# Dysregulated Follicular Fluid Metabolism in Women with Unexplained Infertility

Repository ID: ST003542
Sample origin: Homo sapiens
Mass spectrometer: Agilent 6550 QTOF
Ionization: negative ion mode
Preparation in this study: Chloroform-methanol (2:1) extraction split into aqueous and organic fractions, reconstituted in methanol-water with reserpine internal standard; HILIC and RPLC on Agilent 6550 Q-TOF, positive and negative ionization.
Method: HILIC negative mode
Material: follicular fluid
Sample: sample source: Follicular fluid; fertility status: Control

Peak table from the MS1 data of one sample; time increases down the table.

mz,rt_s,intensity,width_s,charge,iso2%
297.0772,908,4.8e2,19,-,-
415.0981,911,7.8e2,46,-,-
265.1372,911,7.5e2,10,-,-
168.8305,911,6.2e2,169,-,-
426.0836,911,3.7e2,32,-,-
123.8972,911,3.5e2,20,-,-
524.0577,915,6.3e2,164,-,-
255.0124,915,5.6e2,30,-,-
361.0896,915,5.3e2,22,-,-
208.9051,915,4.2e2,12,-,-
502.1988,915,4.0e2,25,-,-
817.1272,915,3.6e2,13,-,-
147.0252,916,8.0e2,47,-,-
443.0802,916,6.5e2,10,-,-
424.0853,916,5.5e2,150,-,-
451.5660,916,4.2e2,37,-,-
353.1343,917,1.6e3,153,-,-
298.0217,917,5.0e2,19,-,-
433.1661,917,4.9e2,72,-,-
179.8361,917,4.1e2,79,-,-
201.8287,918,6.4e2,23,-,-
234.9146,918,5.9e2,12,-,-
210.9251,919,8.0e2,192,-,-
194.8967,919,5.8e2,17,-,-
217.0249,919,4.1e2,15,-,-
305.0584,920,6.4e2,34,-,-
350.1137,920,5.6e2,51,-,-
414.1035,920,5.6e2,21,-,-
442.0892,920,4.7e2,12,-,-
489.1510,923,6.0e2,61,-,-
171.0128,923,5.3e2,42,-,-
273.0266,923,5.2e2,10,-,-
203.8257,923,5.1e2,70,-,-
402.1194,926,5.5e2,14,-,-
342.0186,926,4.7e2,78,-,-
634.1131,926,4.5e2,13,-,-
356.9862,926,4.5e2,22,-,-
233.9988,926,4.4e2,11,-,-
450.0610,926,4.0e2,12,-,-
432.1295,926,3.7e2,20,-,-
126.0178,926,3.4e2,18,-,-
423.0808,927,9.1e2,170,1,-
390.1184,927,7.4e2,46,-,-
290.0568,927,7.1e2,43,-,-
431.1209,927,5.0e2,11,-,-
164.9220,927,4.6e2,21,-,-
177.8367,927,3.8e2,11,-,-
377.0770,928,1.9e3,282,-,-
177.8995,928,5.3e2,48,-,-
177.0181,929,1.8e3,133,-,-
375.0927,929,5.3e2,35,-,-
671.0639,929,3.7e2,39,-,-
177.0351,930,1.3e3,56,-,-
207.0309,930,6.1e2,57,-,-
261.8851,930,5.7e2,85,-,-
187.9351,930,4.8e2,22,-,-
273.0305,930,4.8e2,22,-,-
332.0646,930,4.7e2,47,-,-
516.5537,930,4.6e2,38,-,-
371.0968,931,7.8e2,45,-,-
435.0690,931,4.8e2,11,-,-
236.1009,931,4.1e2,36,-,-
234.9884,931,3.4e2,14,-,-
402.1281,934,7.4e2,36,-,-
231.9254,934,6.5e2,68,-,-
305.0563,934,6.5e2,11,-,-
137.0268,934,6.2e2,47,-,-
159.0079,934,4.3e2,9,-,-
431.1644,934,3.7e2,15,-,-
391.0880,937,6.4e2,15,-,-
306.0565,937,5.6e2,11,-,-
442.0636,937,4.8e2,22,-,-
433.1659,937,4.1e2,9,-,-
261.0455,938,6.6e2,12,-,-
317.0202,938,6.4e2,26,-,-
234.9099,938,4.2e2,11,-,-
502.1985,938,3.9e2,29,-,-
374.0778,939,9.5e2,62,-,-
375.8911,939,6.5e2,91,-,-
260.0165,939,6.0e2,24,-,-
309.0392,939,4.7e2,26,-,-
488.1569,939,4.6e2,57,-,-
473.1727,939,4.0e2,7,-,-
158.9738,940,3.9e2,30,-,-
207.0360,941,5.1e2,21,-,-
481.2149,941,4.3e2,22,-,-
174.0476,942,6.4e2,31,-,-
290.0585,942,6.0e2,12,-,-
208.9226,945,7.0e2,10,-,-
289.0633,945,6.0e2,15,-,-
634.1153,945,5.8e2,62,-,-
361.0918,945,5.8e2,22,-,-
151.0217,945,4.9e2,82,-,-
424.0788,945,3.8e2,21,-,-
156.8610,945,3.8e2,29,-,-
481.2204,945,3.4e2,18,-,-
265.0870,948,4.3e2,36,-,-
196.8711,949,1.0e3,204,-,-
414.1052,949,5.7e2,42,-,-
297.0928,949,4.9e2,10,-,-
547.0656,949,4.5e2,43,-,-
328.0097,949,3.9e2,24,-,-
442.5615,949,3.4e2,15,-,-
156.9391,951,5.5e2,35,-,-
190.9946,951,5.0e2,9,-,-
270.9343,952,6.0e2,48,-,-
306.0625,952,5.6e2,16,-,-
263.1007,952,4.4e2,31,-,-
333.0942,952,4.3e2,13,-,-
196.0477,952,4.2e2,10,-,-
132.8962,952,4.2e2,7,-,-
614.1320,953,8.0e2,124,-,-
175.8339,953,7.3e2,81,-,-
201.8284,953,6.5e2,20,-,-
238.0448,953,5.2e2,23,-,-
187.9371,953,3.7e2,20,-,-
170.8288,956,9.6e2,167,-,-
282.0320,956,6.3e2,13,-,-
297.0170,956,4.8e2,35,-,-
319.0831,959,6.4e2,58,-,-
371.0944,959,6.4e2,15,-,-
402.1260,959,5.2e2,12,-,-
455.2016,959,4.2e2,25,-,-
426.0850,959,4.1e2,34,-,-
129.0514,959,3.7e2,16,-,-
374.0740,960,7.7e2,15,-,-
453.0662,960,5.8e2,97,-,-
306.0593,960,5.5e2,10,-,-
330.0780,960,4.8e2,11,-,-
138.0153,960,3.5e2,24,-,-
391.0888,961,5.1e2,11,-,-
335.1215,961,4.7e2,30,-,-
164.9214,961,3.7e2,7,-,-
232.0582,962,6.3e2,91,-,-
263.8816,962,4.3e2,45,-,-
229.1132,962,4.0e2,11,-,-
118.9771,962,3.4e2,16,-,-
529.2375,963,8.0e2,92,-,-
305.0565,963,7.0e2,39,-,-
311.1616,963,4.3e2,54,-,-
261.8843,963,3.9e2,19,-,-
481.2173,963,3.7e2,20,-,-
517.5476,964,7.4e2,12,-,-
419.0710,964,5.4e2,52,-,-
237.0547,964,3.6e2,38,-,-
130.9607,964,3.5e2,11,-,-
267.0670,968,3.5e2,11,-,-
298.0263,968,3.4e2,22,-,-
359.0919,971,1.3e3,58,-,-
159.0076,971,4.8e2,38,-,-
401.1225,971,3.9e2,25,-,-
275.0465,972,8.7e2,44,-,-
436.0639,972,7.0e2,52,-,-
173.8369,972,6.5e2,59,-,-
530.1941,972,5.5e2,32,-,-
254.0178,972,5.4e2,35,-,-
254.0394,972,4.7e2,19,-,-
179.0486,972,3.8e2,9,-,-
174.0502,973,5.1e2,16,-,-
147.0044,973,4.8e2,41,-,-
367.0575,973,3.7e2,17,-,-
453.0662,974,7.1e2,22,-,-
172.9526,974,6.2e2,70,-,-
126.0155,974,5.2e2,20,-,-
360.0976,974,4.7e2,12,-,-
309.0377,974,3.8e2,14,-,-
502.1972,974,3.6e2,11,-,-
242.1685,974,3.6e2,19,-,-
225.0397,975,5.7e2,12,-,-
147.0245,975,4.8e2,19,-,-
474.1594,975,4.1e2,19,-,-
442.0939,976,6.2e2,31,-,-
617.2895,976,6.0e2,37,-,-
137.0306,976,5.8e2,18,-,-
218.0605,976,4.8e2,24,-,-
415.0997,976,4.3e2,33,-,-
423.0804,979,8.0e2,52,-,-
306.0612,979,5.5e2,15,-,-
193.0301,982,1.4e3,29,-,-
201.8288,982,6.7e2,20,-,-
289.0639,982,5.5e2,11,-,-
133.0051,984,1.1e3,12,-,-
215.0245,984,7.5e2,19,-,-
225.0358,984,5.7e2,15,-,-
261.8832,984,5.6e2,13,-,-
501.1683,984,3.6e2,26,-,-
310.0898,984,3.4e2,10,-,-
156.9382,985,5.5e2,25,-,-
232.9194,985,5.3e2,22,-,-
369.0941,985,4.4e2,22,-,-
112.0080,986,5.1e2,48,-,-
295.0242,986,4.0e2,9,-,-
299.9458,987,7.1e2,24,-,-
356.9869,987,4.6e2,31,-,-
424.0789,987,4.2e2,19,-,-
633.1115,991,1.7e3,153,-,-
489.1472,991,6.6e2,13,-,-
229.1133,991,4.2e2,17,-,-
390.1129,994,9.5e2,30,-,-
186.8685,994,8.5e2,36,-,-
165.0301,994,6.7e2,13,-,-
225.0387,994,5.7e2,12,-,-
254.0390,994,5.6e2,12,-,-
177.8998,994,5.5e2,36,-,-
395.0849,994,4.6e2,33,-,-
731.0111,995,1.5e3,43,1,-
783.3712,995,1.1e3,5,-,-
137.0309,995,7.5e2,13,-,-
547.0676,995,6.0e2,18,-,-
114.9987,995,5.7e2,13,-,-
677.0746,995,5.2e2,14,-,-
233.9986,995,4.3e2,24,-,-
811.3670,996,1.2e3,5,1,44
443.0874,996,1.2e3,95,-,-
362.1302,996,9.2e2,54,-,-
232.0562,996,7.7e2,22,-,-
261.8860,996,5.8e2,31,-,-
530.1911,996,5.4e2,12,-,-
785.3723,996,4.1e2,8,-,-
655.0935,997,8.2e2,44,-,-
461.1555,997,8.1e2,29,-,-
333.0923,997,6.9e2,16,-,-
190.9933,997,6.0e2,20,-,-
118.0262,997,4.4e2,25,-,-
365.0369,997,4.3e2,19,-,-
193.0399,999,1.0e3,20,-,-
375.0944,999,5.6e2,36,-,-
436.0607,1004,2.0e3,50,-,-
409.3000,1004,1.5e3,12,-,-
173.0045,1004,1.1e3,56,-,-
431.1643,1004,7.9e2,17,-,-
134.0426,1007,2.1e3,54,-,-
451.0640,1007,2.0e3,50,2,-
374.0776,1007,1.3e3,88,-,-
737.5174,1007,1.1e3,7,-,-
516.0423,1007,1.0e3,21,-,-
573.2606,1007,9.2e2,116,-,-
823.0139,1007,7.4e2,18,-,-
650.0640,1007,5.7e2,25,-,-
277.0431,1007,4.9e2,22,-,-
525.3669,1008,2.0e3,7,-,-
485.3360,1008,1.7e3,10,-,-
442.0630,1008,1.6e3,51,-,-
457.3056,1008,1.4e3,16,-,-
649.0500,1008,1.2e3,8,-,-
561.3409,1008,1.1e3,7,-,-
685.3965,1008,1.1e3,7,-,-
473.1680,1008,8.7e2,20,-,-
171.0074,1008,8.5e2,45,-,-
495.2908,1008,7.8e2,9,-,-
419.0686,1008,6.1e2,35,-,-
747.5452,1009,1.3e3,7,-,-
473.0590,1009,1.3e3,44,-,-
471.3197,1009,1.2e3,10,-,-
450.5608,1009,1.1e3,23,-,-
521.3123,1009,1.1e3,7,-,-
635.0357,1009,1.1e3,24,-,-
444.0818,1009,7.5e2,16,-,-
493.2815,1009,7.2e2,10,-,-
351.0859,1009,7.2e2,93,-,-
696.4504,1009,7.0e2,7,-,-
577.3450,1009,6.5e2,27,-,-
802.5421,1011,1.6e3,12,1,-
437.0654,1011,1.0e3,56,-,-
443.2907,1011,9.4e2,13,-,-
797.0259,1011,9.2e2,18,-,-
515.5534,1011,8.2e2,25,-,-
573.2512,1011,8.1e2,54,-,-
693.0111,1011,7.5e2,33,-,-
911.0287,1015,1.6e3,21,-,-
915.0301,1015,1.5e3,21,-,-
921.0346,1015,1.4e3,19,-,-
943.0370,1015,1.3e3,13,-,-
953.0330,1015,1.3e3,13,-,-
524.0546,1015,1.3e3,59,2,-
933.0313,1015,1.3e3,18,-,-
907.0253,1015,1.3e3,12,-,-
963.0352,1015,1.3e3,15,-,-
977.0345,1015,1.2e3,19,-,-
905.0304,1015,1.2e3,12,-,-
845.0219,1015,1.2e3,15,-,-
951.0291,1015,1.2e3,19,-,-
813.0139,1015,1.2e3,40,-,-
821.0234,1015,1.1e3,18,-,-
857.0193,1015,1.1e3,31,-,-
983.0427,1015,1.1e3,23,-,-
733.0091,1015,1.1e3,42,-,-
795.0129,1015,1.1e3,23,-,-
157.8578,1015,1.0e3,42,-,-
767.0107,1015,9.9e2,44,-,-
785.0098,1015,9.8e2,11,-,-
737.0125,1015,9.8e2,12,-,-
398.2223,1015,9.5e2,11,-,-
753.0154,1015,9.3e2,32,-,-
759.0096,1015,9.1e2,34,-,-
445.0603,1015,8.9e2,32,-,-
747.0146,1015,8.7e2,17,-,-
711.0068,1015,7.9e2,16,-,-
985.0400,1018,1.6e3,17,-,-
991.0397,1018,1.5e3,12,-,-
957.0272,1018,1.5e3,23,-,-
973.0331,1018,1.5e3,12,-,-
820.5471,1018,1.5e3,15,1,-
989.0352,1018,1.4e3,18,-,-
975.0367,1018,1.4e3,13,-,-
959.0353,1018,1.4e3,21,-,-
947.0363,1018,1.4e3,16,-,-
995.0431,1018,1.4e3,22,-,-
997.0389,1018,1.3e3,13,-,-
847.0186,1018,1.3e3,20,-,-
869.0232,1018,1.3e3,30,-,-
839.0138,1018,1.3e3,22,-,-
939.0275,1018,1.3e3,16,-,-
949.0340,1018,1.3e3,16,-,-
887.0246,1018,1.3e3,23,-,-
871.0249,1018,1.3e3,21,-,-
923.0268,1018,1.3e3,14,-,-
987.0344,1018,1.3e3,26,-,-
919.0255,1018,1.3e3,17,-,-
999.0426,1018,1.3e3,18,-,-
853.0251,1018,1.2e3,18,-,-
889.0229,1018,1.2e3,20,-,-
843.0201,1018,1.2e3,29,-,-
875.0214,1018,1.2e3,20,-,-
965.0339,1018,1.2e3,28,-,-
925.0305,1018,1.2e3,21,-,-
867.0166,1018,1.2e3,18,-,-
967.0372,1018,1.2e3,11,-,-
897.0250,1018,1.2e3,15,-,-
859.0179,1018,1.2e3,21,-,-
849.0243,1018,1.2e3,31,-,-
841.0177,1018,1.2e3,25,-,-
893.0227,1018,1.2e3,16,-,-
899.0243,1018,1.2e3,19,-,-
983.0316,1018,1.2e3,17,-,-
885.0277,1018,1.2e3,12,-,-
793.0106,1018,1.2e3,23,-,-
941.0302,1018,1.2e3,19,-,-
807.0075,1018,1.2e3,15,-,-
895.0240,1018,1.2e3,15,-,-
777.0147,1018,1.2e3,26,-,-
791.0120,1018,1.2e3,21,-,-
917.0297,1018,1.2e3,26,-,-
815.0156,1018,1.1e3,28,-,-
891.0228,1018,1.1e3,21,-,-
865.0185,1018,1.1e3,18,-,-
855.0216,1018,1.1e3,18,-,-
827.0178,1018,1.1e3,15,-,-
945.0329,1018,1.1e3,26,-,-
879.0201,1018,1.1e3,23,-,-
739.0118,1018,1.1e3,18,-,-
837.0134,1018,1.1e3,23,-,-
877.0262,1018,1.1e3,16,-,-
819.0099,1018,1.0e3,32,-,-
825.0180,1018,1.0e3,21,-,-
855.6408,1018,1.0e3,8,-,-
831.0235,1018,1.0e3,12,-,-
719.0053,1018,1.0e3,11,-,-
811.0136,1018,1.0e3,23,-,-
797.0129,1018,9.9e2,19,-,-
783.0104,1018,9.9e2,21,-,-
771.0092,1018,9.8e2,33,-,-
801.0181,1018,9.8e2,20,-,-
729.0068,1018,9.1e2,33,-,-
763.0095,1018,9.0e2,29,-,-
749.0078,1018,9.0e2,18,-,-
699.0093,1018,8.5e2,36,-,-
691.0052,1018,8.5e2,15,-,-
707.0016,1018,8.4e2,11,-,-
789.0199,1018,8.4e2,22,-,-
695.0113,1018,8.3e2,19,-,-
657.0054,1018,8.1e2,9,-,-
701.0128,1018,8.0e2,15,-,-
687.0027,1018,7.9e2,20,-,-
663.0092,1018,7.6e2,33,-,-
637.0046,1018,7.3e2,20,-,-
830.5739,1019,1.9e3,15,-,-
979.0317,1019,1.4e3,19,-,-
937.0265,1019,1.4e3,21,-,-
961.0306,1019,1.3e3,20,-,-
971.0396,1019,1.3e3,21,-,-
929.0200,1019,1.3e3,15,-,-
883.0203,1019,1.2e3,19,-,-
955.0284,1019,1.2e3,21,-,-
765.0112,1019,1.2e3,14,-,-
901.0287,1019,1.2e3,11,-,-
903.0234,1019,1.2e3,30,-,-
881.0234,1019,1.1e3,17,-,-
851.0167,1019,1.1e3,17,-,-
779.0111,1019,1.1e3,19,-,-
981.0393,1019,1.1e3,21,-,-
861.0188,1019,1.1e3,21,-,-
835.0188,1019,1.0e3,20,-,-
735.0126,1019,1.0e3,23,-,-
715.0073,1019,9.7e2,8,-,-
743.0051,1019,9.7e2,33,-,-
819.0220,1019,9.5e2,26,-,-
775.0104,1019,9.4e2,18,-,-
442.5624,1019,9.4e2,55,-,-
831.0073,1019,9.4e2,23,-,-
